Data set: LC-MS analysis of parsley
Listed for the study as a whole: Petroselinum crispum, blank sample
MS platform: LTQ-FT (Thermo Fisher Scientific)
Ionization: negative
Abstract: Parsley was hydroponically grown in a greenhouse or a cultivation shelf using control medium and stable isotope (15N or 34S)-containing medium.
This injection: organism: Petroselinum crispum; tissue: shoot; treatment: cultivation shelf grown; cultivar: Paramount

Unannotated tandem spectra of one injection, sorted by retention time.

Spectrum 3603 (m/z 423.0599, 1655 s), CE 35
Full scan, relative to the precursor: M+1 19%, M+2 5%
mass_to_charge = [118.985,134.928,181.098,198.983,215.070,242.963,261.031,343.137,358.134,375.895,379.308,404.039];
relInt = [3,2,6,100,36,16,98,16,3,6,6,2];

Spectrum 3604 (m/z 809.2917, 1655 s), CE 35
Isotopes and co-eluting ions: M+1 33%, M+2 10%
mass_to_charge = [411.365,455.267,489.965,492.008,529.495,594.346,631.692,644.310,725.436,748.446,765.444,766.514,790.647,791.483];
relInt = [61,37,40,43,32,58,32,33,47,100,63,52,45,61];

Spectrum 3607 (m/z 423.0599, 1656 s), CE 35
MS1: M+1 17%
mass_to_charge = [119.002,181.110,199.050,215.059,242.956,261.006,343.265,358.038,376.136,377.061,379.137];
relInt = [3,6,86,27,14,100,15,3,2,3,4];

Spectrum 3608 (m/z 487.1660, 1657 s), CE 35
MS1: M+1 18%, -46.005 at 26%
mass_to_charge = [145.024,178.967,313.177,325.154,371.298,389.457,397.178,399.193,414.105,441.214,443.309,467.061,468.535,469.215];
relInt = [5,5,4,4,6,3,47,9,4,100,11,4,19,21];

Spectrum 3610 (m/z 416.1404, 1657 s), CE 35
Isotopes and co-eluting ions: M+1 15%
mass_to_charge = [160.137,218.039,254.206,277.267,283.088,294.289,310.758,328.140,356.292,370.432,374.361,380.088,397.167,398.248];
relInt = [5,15,11,46,19,33,18,15,18,9,27,11,26,100];

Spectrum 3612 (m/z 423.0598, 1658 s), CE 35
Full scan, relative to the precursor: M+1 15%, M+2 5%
mass_to_charge = [119.036,181.125,199.073,215.023,242.910,259.008,261.032,303.069,343.215,358.063,375.820,379.210];
relInt = [2,6,89,32,14,2,100,3,15,2,3,3];

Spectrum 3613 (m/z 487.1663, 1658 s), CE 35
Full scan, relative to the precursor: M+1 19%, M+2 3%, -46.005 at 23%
mass_to_charge = [243.054,270.310,392.965,395.201,397.167,402.837,409.259,423.331,440.323,441.208,443.271,451.379,467.274,469.273];
relInt = [9,6,6,5,45,7,4,6,22,100,5,4,12,33];

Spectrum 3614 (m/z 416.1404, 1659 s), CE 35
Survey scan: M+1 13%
mass_to_charge = [164.144,176.070,218.052,253.867,268.093,287.096,296.031,301.220,312.210,370.028,372.133,380.344,397.215,398.179];
relInt = [14,9,23,49,17,6,7,10,18,9,49,8,50,100];

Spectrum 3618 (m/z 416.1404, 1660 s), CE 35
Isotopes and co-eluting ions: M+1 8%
mass_to_charge = [149.108,153.948,173.198,218.117,254.112,314.038,326.143,338.220,343.729,353.878,369.239,373.216,397.306,398.193];
relInt = [65,26,39,75,54,20,46,20,24,20,50,34,60,100];

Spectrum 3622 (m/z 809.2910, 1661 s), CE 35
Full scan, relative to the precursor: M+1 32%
mass_to_charge = [398.277,411.318,423.469,455.120,457.657,486.442,512.983,557.285,679.487,707.169,726.606,748.226,764.274,790.055];
relInt = [7,16,26,46,13,13,13,13,11,10,100,19,28,18];

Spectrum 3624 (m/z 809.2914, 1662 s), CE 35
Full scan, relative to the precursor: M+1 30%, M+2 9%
mass_to_charge = [411.168,454.744,463.265,465.289,466.667,515.291,519.517,570.403,623.355,694.979,712.951,775.670,790.527,791.352];
relInt = [89,59,42,40,44,42,28,32,47,30,28,35,40,100];

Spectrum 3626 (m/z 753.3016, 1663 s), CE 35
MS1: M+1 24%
mass_to_charge = [398.858,412.230,489.424,539.131,540.374,621.433,622.468,628.112,631.438,691.324,709.163,719.401,733.407,735.308];
relInt = [21,6,10,51,6,11,8,14,6,6,15,11,100,13];

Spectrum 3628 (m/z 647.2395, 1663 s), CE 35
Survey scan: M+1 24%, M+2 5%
mass_to_charge = [306.059,311.158,353.281,354.240,450.461,471.674,500.700,517.061,518.388,562.404,586.424,612.471,614.535,630.120];
relInt = [26,23,12,19,20,11,24,12,19,53,44,29,15,100];

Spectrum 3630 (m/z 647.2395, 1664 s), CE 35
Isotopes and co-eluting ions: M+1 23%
mass_to_charge = [249.136,314.989,353.351,354.239,366.147,369.113,382.328,447.379,454.245,483.218,548.149,558.197,614.364,630.272];
relInt = [23,17,64,100,16,14,26,13,16,16,27,30,14,89];

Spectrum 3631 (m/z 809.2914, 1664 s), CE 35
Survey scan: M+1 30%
mass_to_charge = [385.232,450.403,633.633,695.724,724.459,731.534,750.235,793.071];
relInt = [29,86,35,16,12,77,38,100];

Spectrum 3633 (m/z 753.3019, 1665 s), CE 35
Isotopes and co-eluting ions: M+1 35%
mass_to_charge = [280.769,338.915,397.286,398.922,399.875,473.328,521.589,539.163,540.359,561.452,621.316,709.242,722.257,733.436];
relInt = [5,16,28,5,5,5,7,9,10,7,21,27,5,100];

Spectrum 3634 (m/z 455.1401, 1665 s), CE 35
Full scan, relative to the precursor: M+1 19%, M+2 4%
mass_to_charge = [174.944,219.220,234.960,270.873,337.309,339.195,357.242,364.898,369.128,379.194,409.147,411.113,419.049,437.164];
relInt = [11,7,11,10,6,22,6,7,5,56,75,100,7,38];

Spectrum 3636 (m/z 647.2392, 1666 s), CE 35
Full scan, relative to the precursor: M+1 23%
mass_to_charge = [301.008,353.743,404.260,447.078,468.460,554.742,567.870,581.579,602.139,603.867,605.127,606.339,625.678,630.160];
relInt = [22,87,19,39,30,39,17,64,19,36,16,26,36,100];

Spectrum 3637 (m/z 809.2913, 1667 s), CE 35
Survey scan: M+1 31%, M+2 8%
mass_to_charge = [319.279,420.441,459.125,515.435,551.240,566.200,613.547,678.222,722.172,742.307,749.429,767.480,791.358,792.278];
relInt = [24,37,25,25,71,13,19,16,19,47,17,15,37,100];

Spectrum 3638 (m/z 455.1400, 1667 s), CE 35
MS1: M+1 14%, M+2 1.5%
mass_to_charge = [171.000,278.949,317.093,339.315,348.799,350.141,379.168,393.402,409.122,411.318,419.085,424.402,427.282,437.336];
relInt = [7,17,8,45,8,12,6,12,100,98,8,13,14,34];

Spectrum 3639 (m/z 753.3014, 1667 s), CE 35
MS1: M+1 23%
mass_to_charge = [252.118,280.957,299.206,399.143,439.263,529.173,539.286,540.648,621.121,655.226,709.488,733.473,734.572,735.404];
relInt = [7,11,7,11,7,8,15,10,37,6,27,100,7,33];

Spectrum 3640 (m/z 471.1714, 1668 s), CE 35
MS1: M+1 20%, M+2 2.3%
mass_to_charge = [353.236,354.264,454.292];
relInt = [100,66,3];

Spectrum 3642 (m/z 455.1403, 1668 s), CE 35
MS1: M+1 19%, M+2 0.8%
mass_to_charge = [217.183,251.906,271.165,279.025,316.926,337.323,339.293,351.400,369.246,379.196,395.168,409.104,411.283,437.131];
relInt = [6,5,6,9,12,6,60,4,20,29,7,56,100,24];

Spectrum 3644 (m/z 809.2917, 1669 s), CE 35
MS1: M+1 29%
mass_to_charge = [278.252,425.077,500.394,515.806,560.256,724.010,748.344,751.350,766.538,779.439,792.565,793.308];
relInt = [53,26,62,100,24,52,33,71,67,57,72,54];

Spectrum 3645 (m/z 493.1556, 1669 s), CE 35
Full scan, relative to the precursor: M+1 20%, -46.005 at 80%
mass_to_charge = [143.174,226.123,323.212,342.952,346.683,397.156,402.339,409.462,413.071,449.349,457.222,473.220,474.457,475.326];
relInt = [6,7,6,6,7,100,6,8,21,28,22,19,20,68];

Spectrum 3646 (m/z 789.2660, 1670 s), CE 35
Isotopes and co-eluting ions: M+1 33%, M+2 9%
mass_to_charge = [417.254,435.131,447.514,510.181,524.811,564.902,568.551,588.440,594.872,627.030,677.301,702.087,745.148,770.638];
relInt = [5,100,6,5,4,12,5,10,6,4,4,5,6,13];

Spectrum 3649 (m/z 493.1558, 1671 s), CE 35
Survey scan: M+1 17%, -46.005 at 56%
mass_to_charge = [191.141,214.163,361.145,369.208,370.770,397.276,427.335,447.077,448.904,457.173,464.902,473.076,474.814,475.468];
relInt = [8,8,10,12,8,100,14,14,33,26,8,23,40,21];

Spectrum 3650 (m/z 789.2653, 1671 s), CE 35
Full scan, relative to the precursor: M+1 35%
mass_to_charge = [435.259,446.162,447.980,494.150,515.376,567.283,657.157,663.659,690.407,707.406,729.605,744.096,745.439,771.401];
relInt = [100,8,5,8,5,7,5,10,12,9,5,8,21,5];

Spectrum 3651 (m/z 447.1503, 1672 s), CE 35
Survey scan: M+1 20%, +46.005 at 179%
mass_to_charge = [233.131,293.185,353.227,429.184];
relInt = [2,40,5,100];

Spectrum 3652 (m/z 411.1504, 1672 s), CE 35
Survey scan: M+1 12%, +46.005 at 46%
mass_to_charge = [207.088,351.249,365.316,369.173];
relInt = [3,37,3,100];

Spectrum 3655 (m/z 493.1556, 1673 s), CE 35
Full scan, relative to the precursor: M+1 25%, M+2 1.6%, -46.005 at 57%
mass_to_charge = [210.164,254.098,287.318,305.132,361.243,367.360,397.269,399.282,409.200,415.329,447.107,457.094,474.302,475.277];
relInt = [12,11,20,8,7,7,73,12,6,5,40,6,32,100];

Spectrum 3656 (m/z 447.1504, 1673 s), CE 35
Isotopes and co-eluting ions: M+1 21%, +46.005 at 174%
mass_to_charge = [233.111,293.187,353.133,429.269];
relInt = [3,44,3,100];

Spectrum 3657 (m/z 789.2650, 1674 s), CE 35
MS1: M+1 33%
mass_to_charge = [435.214,463.280,539.123,566.351,570.254,632.250,652.043,700.230,729.569,730.426,745.085,746.549,759.673,770.572];
relInt = [100,18,22,6,7,12,6,5,11,5,22,5,15,5];

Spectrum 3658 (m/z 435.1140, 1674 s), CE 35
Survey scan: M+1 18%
mass_to_charge = [156.984,161.082,173.140,175.005,193.088,259.044,317.126,337.233,373.272,375.119,389.257,397.385,399.180,417.135];
relInt = [13,26,5,37,5,62,10,8,24,72,7,9,9,100];

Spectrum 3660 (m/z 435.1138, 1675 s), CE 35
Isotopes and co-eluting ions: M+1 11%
mass_to_charge = [156.897,160.999,174.969,259.234,317.266,329.073,363.036,373.299,375.177,389.127,390.285,391.387,399.156,417.267];
relInt = [12,27,30,52,8,6,7,31,80,8,6,7,8,100];

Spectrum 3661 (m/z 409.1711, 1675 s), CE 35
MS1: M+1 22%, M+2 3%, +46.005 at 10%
mass_to_charge = [150.053,164.962,179.025,215.271,307.372,332.975,333.916,335.124,349.414,351.309,361.111,363.202,377.149,391.127];
relInt = [7,11,21,5,7,7,8,8,11,5,16,100,11,11];

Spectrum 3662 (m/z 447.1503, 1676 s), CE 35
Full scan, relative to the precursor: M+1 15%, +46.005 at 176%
mass_to_charge = [293.061,353.152,429.224];
relInt = [44,3,100];

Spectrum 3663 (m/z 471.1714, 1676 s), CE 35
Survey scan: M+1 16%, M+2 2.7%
mass_to_charge = [353.208,354.262,454.233];
relInt = [72,100,5];

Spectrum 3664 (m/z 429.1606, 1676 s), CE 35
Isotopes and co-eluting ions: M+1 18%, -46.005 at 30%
mass_to_charge = [150.852,174.996,191.056,203.214,218.879,224.205,233.185,249.085,288.107,293.218,383.280,386.278,393.210,411.080];
relInt = [25,26,43,19,23,22,42,48,10,86,100,10,72,12];

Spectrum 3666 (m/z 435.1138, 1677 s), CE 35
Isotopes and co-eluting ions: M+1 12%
mass_to_charge = [126.072,156.960,161.053,175.042,193.066,259.078,308.100,317.240,329.250,363.225,373.176,375.171,390.272,417.246];
relInt = [5,9,29,21,5,67,7,8,5,8,20,57,13,100];

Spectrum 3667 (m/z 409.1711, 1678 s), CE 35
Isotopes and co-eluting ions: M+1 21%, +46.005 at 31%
mass_to_charge = [165.090,178.971,361.198,363.268,391.198];
relInt = [3,11,2,100,4];

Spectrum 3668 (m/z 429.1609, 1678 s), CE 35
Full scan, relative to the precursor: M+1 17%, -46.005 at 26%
mass_to_charge = [153.096,247.148,249.233,267.108,274.242,292.909,295.116,342.115,349.198,352.279,383.236,393.270];
relInt = [10,3,7,16,3,30,6,7,8,3,100,15];

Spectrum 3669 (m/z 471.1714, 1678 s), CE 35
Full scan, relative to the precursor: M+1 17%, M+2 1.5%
mass_to_charge = [353.253,354.232,454.388];
relInt = [60,100,4];

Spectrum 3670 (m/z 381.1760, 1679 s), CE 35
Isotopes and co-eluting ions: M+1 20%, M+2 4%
mass_to_charge = [240.960,294.978,309.218,335.255,337.142,363.228];
relInt = [9,2,4,100,2,8];

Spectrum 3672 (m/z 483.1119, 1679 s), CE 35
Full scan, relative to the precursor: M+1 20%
mass_to_charge = [187.158,295.015,337.249,351.238,353.314,372.312,399.041,429.252,436.913,439.209,447.141,464.308,465.267,473.412];
relInt = [7,5,4,7,26,4,77,5,100,16,58,7,24,6];

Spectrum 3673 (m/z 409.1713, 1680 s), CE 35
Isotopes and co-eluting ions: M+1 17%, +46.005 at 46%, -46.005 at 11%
mass_to_charge = [179.019,349.348,361.205,363.206,377.095,391.224];
relInt = [10,2,2,100,2,2];

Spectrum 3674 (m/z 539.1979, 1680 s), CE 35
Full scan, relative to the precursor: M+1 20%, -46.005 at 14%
mass_to_charge = [363.291,375.382,377.180,407.098,418.277,421.217,453.346,465.231,477.541,493.364,495.112,503.376,521.303];
relInt = [6,3,4,4,3,3,3,2,4,100,5,5,31];

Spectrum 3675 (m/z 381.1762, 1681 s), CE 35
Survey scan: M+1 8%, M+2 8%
mass_to_charge = [219.034,241.063,262.250,293.183,309.140,320.365,321.032,323.272,335.117,341.225,350.822,363.246];
relInt = [11,73,13,8,66,27,20,3,8,14,28,100];

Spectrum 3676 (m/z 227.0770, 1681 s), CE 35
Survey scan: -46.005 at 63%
mass_to_charge = [164.946,183.108,208.806,212.103];
relInt = [65,79,100,31];

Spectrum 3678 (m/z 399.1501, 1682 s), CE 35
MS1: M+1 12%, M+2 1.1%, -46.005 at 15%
mass_to_charge = [353.223];
relInt = [100];

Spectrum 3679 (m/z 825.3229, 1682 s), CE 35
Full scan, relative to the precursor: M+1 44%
mass_to_charge = [285.117,368.864,389.215,392.296,471.240,481.800,662.654,741.334,751.473,763.518,765.066,778.896,794.185,807.389];
relInt = [14,12,7,13,100,20,16,26,46,21,16,15,35,7];

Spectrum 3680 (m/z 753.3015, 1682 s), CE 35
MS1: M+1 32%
mass_to_charge = [263.183,372.275,400.112,409.275,424.023,583.547,622.315,639.743,693.835,710.310,718.324,720.126,734.338,736.520];
relInt = [7,15,14,12,15,13,19,39,27,12,10,31,100,10];

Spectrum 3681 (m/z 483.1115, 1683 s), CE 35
mass_to_charge = [177.192,257.163,320.880,339.098,351.171,373.098,395.362,399.141,422.367,437.227,439.069,447.226,464.238,465.256];
relInt = [7,7,6,8,15,7,9,35,6,100,20,17,8,16];

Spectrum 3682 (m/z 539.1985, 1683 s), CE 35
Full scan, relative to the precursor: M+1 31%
mass_to_charge = [317.324,336.218,363.274,406.880,421.081,447.458,451.475,455.439,467.418,479.268,493.266,503.090,505.504,521.331];
relInt = [6,5,16,19,11,5,5,12,10,7,100,6,5,44];

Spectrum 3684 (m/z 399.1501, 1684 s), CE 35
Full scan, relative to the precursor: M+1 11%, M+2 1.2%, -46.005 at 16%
mass_to_charge = [353.185];
relInt = [100];

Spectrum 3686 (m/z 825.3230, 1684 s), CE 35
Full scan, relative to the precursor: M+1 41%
mass_to_charge = [385.336,435.483,471.174,474.511,520.769,539.853,619.339,676.737,692.357,701.380,731.344,763.357,781.268,807.813];
relInt = [22,24,100,19,19,35,32,17,17,35,15,36,19,18];

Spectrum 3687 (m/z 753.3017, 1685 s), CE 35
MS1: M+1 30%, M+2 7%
mass_to_charge = [401.291,451.477,456.470,466.054,529.473,622.462,623.359,691.443,706.490,710.544,718.058,723.450,734.465,736.454];
relInt = [19,13,13,14,8,29,18,10,8,16,21,32,100,78];

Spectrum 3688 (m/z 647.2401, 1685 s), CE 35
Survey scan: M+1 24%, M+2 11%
mass_to_charge = [248.919,353.308,374.945,497.336,500.024,531.536,557.231,585.731,601.139,603.359,609.496,613.508,617.243,629.518];
relInt = [17,100,18,10,70,10,84,34,9,25,10,49,27,34];

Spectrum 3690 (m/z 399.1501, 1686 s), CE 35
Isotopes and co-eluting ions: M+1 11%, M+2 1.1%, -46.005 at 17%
mass_to_charge = [353.209];
relInt = [100];

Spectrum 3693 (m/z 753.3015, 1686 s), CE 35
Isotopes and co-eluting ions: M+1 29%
mass_to_charge = [258.938,368.175,397.377,399.887,502.208,515.974,568.301,582.309,622.071,633.247,710.464,722.432,734.385,736.255];
relInt = [24,8,8,14,33,11,16,10,53,8,100,20,100,17];

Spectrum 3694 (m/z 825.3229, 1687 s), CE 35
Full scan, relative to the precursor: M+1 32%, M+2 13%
mass_to_charge = [377.057,441.148,468.982,470.290,471.338,604.567,695.700,700.266,713.288,762.596,781.525,796.311,807.275,808.249];
relInt = [29,27,20,14,38,16,32,77,27,13,17,20,91,100];

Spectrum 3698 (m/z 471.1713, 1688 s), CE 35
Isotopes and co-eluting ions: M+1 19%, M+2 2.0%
mass_to_charge = [353.216];
relInt = [100];

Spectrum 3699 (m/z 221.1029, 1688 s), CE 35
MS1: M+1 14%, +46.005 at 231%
mass_to_charge = [70.971,72.876,84.939,88.982,96.968,98.919,100.995,112.905,125.005,143.002,158.950,160.938];
relInt = [10,5,4,3,3,3,22,17,3,5,14,100];

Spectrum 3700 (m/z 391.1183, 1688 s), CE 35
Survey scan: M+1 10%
mass_to_charge = [229.073,303.121,345.103,353.193,355.196];
relInt = [4,13,7,100,13];

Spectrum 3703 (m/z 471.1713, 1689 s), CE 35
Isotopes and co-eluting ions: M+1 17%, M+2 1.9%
mass_to_charge = [353.226];
relInt = [100];

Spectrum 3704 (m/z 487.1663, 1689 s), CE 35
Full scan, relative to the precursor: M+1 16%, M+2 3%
mass_to_charge = [281.083,325.096,335.764,341.180,353.351,397.426,400.985,427.188,441.271,443.191,451.205,456.125,467.254,469.300];
relInt = [17,8,9,7,9,16,10,7,100,14,9,7,48,37];

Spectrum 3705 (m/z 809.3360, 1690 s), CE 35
mass_to_charge = [333.934,411.168,455.077,486.277,504.403,534.242,640.331,644.517,677.434,712.621,722.105,741.422,771.362,791.577];
relInt = [25,48,46,45,19,52,43,83,100,23,19,19,31,20];

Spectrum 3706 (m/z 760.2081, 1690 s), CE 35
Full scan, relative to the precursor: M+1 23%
mass_to_charge = [348.129,376.124,406.093,466.219,480.263,496.261,508.121,538.266,628.256,629.367,670.373];
relInt = [2,2,4,2,3,7,3,7,100,3,2];

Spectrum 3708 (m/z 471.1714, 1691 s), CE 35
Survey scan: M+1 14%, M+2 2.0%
mass_to_charge = [353.192];
relInt = [100];

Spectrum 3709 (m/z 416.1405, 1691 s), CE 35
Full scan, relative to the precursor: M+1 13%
mass_to_charge = [199.103,212.012,236.090,274.179,280.859,296.305,344.016,372.066,385.845,397.096,398.123];
relInt = [19,24,22,13,14,10,23,50,49,100,66];

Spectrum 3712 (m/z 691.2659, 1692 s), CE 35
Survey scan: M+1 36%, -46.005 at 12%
mass_to_charge = [293.192,335.361,353.381,440.351,479.369,487.322,526.135,529.462,531.500,538.391,616.455,645.618,647.249,673.317];
relInt = [87,20,100,23,18,15,41,16,27,21,16,32,35,75];

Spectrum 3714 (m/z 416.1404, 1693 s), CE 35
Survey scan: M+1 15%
mass_to_charge = [178.130,237.247,252.842,277.216,310.924,356.174,358.030,372.295,379.992,397.232,398.210];
relInt = [6,7,5,52,54,19,17,37,15,100,74];

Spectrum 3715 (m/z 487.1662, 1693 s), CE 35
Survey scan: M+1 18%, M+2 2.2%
mass_to_charge = [175.030,233.219,306.235,306.880,325.250,355.194,397.095,425.106,441.216,443.277,453.367,467.379,469.144,470.183];
relInt = [7,9,10,11,7,8,8,10,100,14,11,22,7,7];

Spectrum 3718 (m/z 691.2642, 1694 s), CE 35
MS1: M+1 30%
mass_to_charge = [293.057,336.372,337.122,353.370,431.119,478.123,527.258,541.460,544.712,559.329,605.362,628.980,645.401,673.435];
relInt = [100,20,45,45,25,20,22,27,24,54,24,22,18,69];

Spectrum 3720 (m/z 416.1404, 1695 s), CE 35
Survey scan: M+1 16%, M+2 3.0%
mass_to_charge = [201.232,233.027,276.940,293.151,325.313,397.036,398.242];
relInt = [81,51,100,22,18,41,60];

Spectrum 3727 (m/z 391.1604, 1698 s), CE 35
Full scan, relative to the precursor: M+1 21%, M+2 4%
mass_to_charge = [161.047,345.112,353.252,354.193];
relInt = [4,100,19,3];

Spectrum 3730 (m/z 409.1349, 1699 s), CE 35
mass_to_charge = [233.031,347.167,349.161,363.252,391.287];
relInt = [3,2,4,100,10];

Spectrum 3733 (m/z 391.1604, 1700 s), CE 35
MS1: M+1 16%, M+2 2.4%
mass_to_charge = [161.072,345.134,353.267];
relInt = [3,100,11];

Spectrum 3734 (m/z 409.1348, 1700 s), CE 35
mass_to_charge = [161.025,175.023,233.165,349.170,363.162,391.240];
relInt = [2,5,3,4,100,7];

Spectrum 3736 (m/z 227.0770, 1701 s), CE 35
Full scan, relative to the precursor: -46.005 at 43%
mass_to_charge = [181.007,197.055];
relInt = [100,2];

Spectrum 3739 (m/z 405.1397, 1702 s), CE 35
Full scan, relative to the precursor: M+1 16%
mass_to_charge = [179.100,197.102,243.058,276.262,317.279,345.302,359.202,360.976,387.217];
relInt = [4,4,3,9,3,5,100,4,4];

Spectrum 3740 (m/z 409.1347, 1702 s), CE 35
mass_to_charge = [173.094,175.011,178.865,233.236,241.050,349.119,363.185,365.021,391.256];
relInt = [2,3,2,3,3,7,100,2,10];

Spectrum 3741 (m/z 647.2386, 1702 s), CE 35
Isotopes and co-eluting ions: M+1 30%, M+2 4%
mass_to_charge = [221.075,249.178,289.071,292.870,313.301,333.284,353.186,415.315,585.357,588.769,610.707,611.361,617.331,629.148];
relInt = [10,16,8,22,8,7,100,7,7,13,13,11,14,42];

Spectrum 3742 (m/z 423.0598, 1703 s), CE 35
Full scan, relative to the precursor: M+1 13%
mass_to_charge = [119.081,162.975,180.999,199.079,215.080,243.011,261.045,343.229,379.166];
relInt = [2,3,6,91,35,11,100,10,5];

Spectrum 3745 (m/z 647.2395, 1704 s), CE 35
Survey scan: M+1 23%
mass_to_charge = [248.955,291.132,292.787,341.145,353.235,436.908,515.114,542.065,559.665,575.203,603.445,610.826,616.531,629.293];
relInt = [33,8,45,5,100,4,3,3,3,11,9,3,8,7];

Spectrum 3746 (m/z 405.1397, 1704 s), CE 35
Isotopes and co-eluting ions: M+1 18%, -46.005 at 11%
mass_to_charge = [243.084,276.219,345.055,359.230,361.154,387.315];
relInt = [4,6,4,100,4,3];

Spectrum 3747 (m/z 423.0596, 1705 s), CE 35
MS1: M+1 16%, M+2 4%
mass_to_charge = [119.005,181.100,198.987,215.072,243.004,261.094,262.072,343.204];
relInt = [2,6,84,28,13,100,2,11];

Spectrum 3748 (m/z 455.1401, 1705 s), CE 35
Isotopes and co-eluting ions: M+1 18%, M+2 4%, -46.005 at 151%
mass_to_charge = [157.078,174.928,185.009,191.130,279.134,337.145,375.203,393.178,395.300,409.201,411.225,417.331,419.175,437.185];
relInt = [28,36,9,9,92,16,9,13,91,74,61,12,24,100];

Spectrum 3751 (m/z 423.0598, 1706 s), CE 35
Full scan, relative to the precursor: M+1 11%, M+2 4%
mass_to_charge = [163.064,181.048,198.968,214.991,242.945,261.020,343.243];
relInt = [2,7,88,29,16,100,16];

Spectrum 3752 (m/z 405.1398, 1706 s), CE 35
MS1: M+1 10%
mass_to_charge = [160.955,197.146,243.092,276.114,345.207,359.262,387.210];
relInt = [2,4,7,7,3,100,4];

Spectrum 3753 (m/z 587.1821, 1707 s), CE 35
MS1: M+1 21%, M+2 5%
mass_to_charge = [293.012,405.329,411.237,483.470,501.257,509.692,539.369,541.271,543.151,544.106,569.394];
relInt = [3,2,3,18,7,2,4,3,100,5,7];
